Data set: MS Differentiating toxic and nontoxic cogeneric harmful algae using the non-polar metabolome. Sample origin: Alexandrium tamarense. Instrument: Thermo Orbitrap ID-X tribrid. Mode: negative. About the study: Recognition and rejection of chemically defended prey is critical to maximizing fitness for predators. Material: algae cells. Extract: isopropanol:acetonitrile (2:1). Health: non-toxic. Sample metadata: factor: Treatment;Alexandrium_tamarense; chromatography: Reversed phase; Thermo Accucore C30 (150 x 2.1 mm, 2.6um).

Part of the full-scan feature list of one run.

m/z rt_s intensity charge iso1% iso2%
236.996 704 9.2e4 - - -
565.011 704 9.2e4 - - -
677.041 704 9.2e4 - - -
565.047 704 9.0e4 - - -
389.005 704 9.0e4 - - -
531.027 704 8.9e4 - - -
383.014 704 8.9e4 - - -
709.048 704 8.9e4 - - -
417.017 704 8.8e4 - - -
408.991 704 8.5e4 - - -
339.008 704 8.5e4 - - -
543.047 704 8.4e4 - - -
622.891 704 8.2e4 - - -
499.020 704 8.2e4 - - -
583.001 704 8.2e4 - - -
233.005 704 8.1e4 - - -
386.989 704 8.1e4 - - -
679.020 704 8.0e4 - - -
186.999 704 8.0e4 - - -
373.010 704 2.0e5 - - -
962.829 704 1.7e5 1 32 -
291.008 704 1.5e5 - - -
505.011 704 1.5e5 - - -
358.994 704 1.5e5 - - -
423.007 704 1.4e5 - - -
192.989 704 1.4e5 - - -
821.840 704 1.3e5 - - -
1166.791 704 1.3e5 - - -
419.032 704 1.3e5 - - -
433.012 704 1.2e5 - - -
1234.780 704 1.1e5 - - -
337.029 704 1.1e5 - - -
415.021 704 1.0e5 - - -
345.104 704 1.0e5 - - -
440.998 704 9.7e4 - - -
241.011 704 9.2e4 - - -
244.986 704 8.7e4 - - -
529.031 704 8.4e4 - - -
1065.814 704 8.3e4 - - -
447.027 704 8.0e4 - - -
